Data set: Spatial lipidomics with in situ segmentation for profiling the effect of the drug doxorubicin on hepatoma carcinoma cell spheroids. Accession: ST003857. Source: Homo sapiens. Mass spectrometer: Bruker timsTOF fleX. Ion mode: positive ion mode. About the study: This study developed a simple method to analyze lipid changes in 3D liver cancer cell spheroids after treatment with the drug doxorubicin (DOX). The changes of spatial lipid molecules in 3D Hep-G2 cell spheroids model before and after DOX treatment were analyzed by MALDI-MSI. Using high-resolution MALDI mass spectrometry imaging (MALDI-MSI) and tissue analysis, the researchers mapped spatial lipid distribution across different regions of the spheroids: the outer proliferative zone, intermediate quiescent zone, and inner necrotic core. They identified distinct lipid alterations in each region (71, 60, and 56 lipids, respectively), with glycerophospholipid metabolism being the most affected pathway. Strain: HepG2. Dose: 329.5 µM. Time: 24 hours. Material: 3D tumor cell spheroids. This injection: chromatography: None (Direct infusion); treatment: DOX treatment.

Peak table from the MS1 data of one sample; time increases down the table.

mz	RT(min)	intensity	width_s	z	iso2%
395.111	9.92	5.3e3	0	-	-
784.571	9.92	4.4e3	1	-	-
782.558	9.93	1.2e4	2	1	-
273.036	9.93	7.2e3	1	1	-
732.545	9.95	1.3e4	1	1	-
754.526	9.95	8.2e3	1	1	-
786.591	9.95	8.8e3	2	1	-
758.560	9.95	7.0e3	2	1	-
808.573	9.95	6.7e3	1	1	-
761.579	9.95	5.9e3	2	-	-
780.542	9.95	5.4e3	1	1	-
361.967	9.98	6.7e3	0	1	7
395.111	9.99	1.1e4	1	1	3
527.152	9.99	6.7e3	1	1	5
261.084	9.99	4.9e3	1	1	-
381.074	9.99	4.6e3	1	1	11
203.050	9.99	4.5e3	1	1	-
283.066	9.99	4.4e3	1	1	-
501.115	9.99	4.0e3	1	-	-
273.036	10.04	1.3e4	0	-	-
808.573	10.04	7.6e3	2	-	-
273.035	10.04	6.4e3	0	1	-
457.014	10.04	4.1e3	0	-	-
760.575	10.05	2.1e4	1	1	14
732.545	10.05	1.9e4	1	1	19
786.591	10.05	1.1e4	1	1	-
758.560	10.05	1.1e4	0	1	-
706.529	10.05	5.8e3	1	1	9
780.542	10.05	5.2e3	2	1	-
784.570	10.05	4.9e3	0	1	-
704.514	10.05	4.1e3	0	1	-
810.587	10.05	4.0e3	1	-	-
754.526	10.06	8.0e3	2	1	-
457.014	10.06	3.8e3	0	-	-
782.557	10.07	1.3e4	2	1	-
395.111	10.08	4.6e3	0	1	-
273.036	10.09	5.6e3	0	-	-
754.527	10.09	5.4e3	1	-	-
760.575	10.10	1.2e4	1	1	13
732.545	10.10	1.1e4	1	1	19
758.560	10.10	6.8e3	1	1	-
184.070	10.10	2.0e4	1	-	-
782.557	10.10	7.5e3	1	-	-
808.573	10.10	5.9e3	1	1	29
780.542	10.10	4.0e3	1	1	-
786.591	10.11	7.6e3	2	1	-
273.036	10.12	2.1e4	0	1	3
457.014	10.12	6.0e3	0	-	-
361.967	10.12	4.1e3	3	-	-
527.152	10.13	5.7e3	1	1	7
395.111	10.14	8.9e3	2	-	-
261.084	10.14	4.3e3	3	-	-
381.075	10.14	4.2e3	2	1	11
239.103	10.14	4.1e3	2	-	-
273.036	10.17	9.6e3	0	1	3
395.111	10.19	6.9e3	0	-	-
760.575	10.19	1.8e4	1	-	-
732.545	10.19	1.6e4	0	1	22
273.036	10.19	9.2e3	1	1	-
706.529	10.19	5.7e3	0	1	-
784.571	10.19	3.9e3	1	1	-
732.545	10.20	1.2e4	1	1	-
273.036	10.20	8.9e3	0	1	-
786.591	10.20	7.7e3	1	1	-
758.560	10.20	7.0e3	1	1	-
754.526	10.20	7.8e3	1	1	-
761.579	10.20	6.1e3	1	-	-
808.573	10.20	6.0e3	1	1	-
780.542	10.20	4.6e3	1	1	-
395.111	10.21	4.2e3	0	1	6
782.558	10.21	1.8e4	0	1	23
804.542	10.21	4.4e3	0	1	-
810.588	10.21	4.2e3	0	1	-
395.111	10.23	4.5e3	1	-	-
732.545	10.23	1.3e4	1	1	22
273.036	10.23	7.9e3	1	1	-
761.579	10.23	6.1e3	2	-	-
706.529	10.23	3.8e3	1	-	-
786.591	10.25	1.3e4	1	1	-
758.560	10.25	8.7e3	1	1	-
808.573	10.25	8.4e3	1	1	-
780.542	10.25	5.5e3	1	-	-
261.084	10.26	4.5e3	1	1	-
283.066	10.27	4.7e3	1	-	-
273.036	10.27	1.4e4	1	1	-
457.014	10.27	6.2e3	0	-	-
361.967	10.27	4.1e3	3	-	-
395.111	10.28	7.9e3	1	1	4
527.152	10.28	6.5e3	1	1	-
273.036	10.30	1.6e4	1	1	-
365.125	10.31	4.0e3	0	-	-
273.036	10.32	1.2e4	1	-	-
787.594	10.32	3.9e3	1	-	-
283.066	10.33	4.1e3	0	1	-
760.575	10.36	1.7e4	2	1	14
784.571	10.36	4.8e3	2	1	-
804.541	10.36	4.1e3	1	1	-
734.557	10.36	4.0e3	2	-	-
782.558	10.36	1.8e4	2	1	-
808.573	10.36	8.5e3	3	1	-
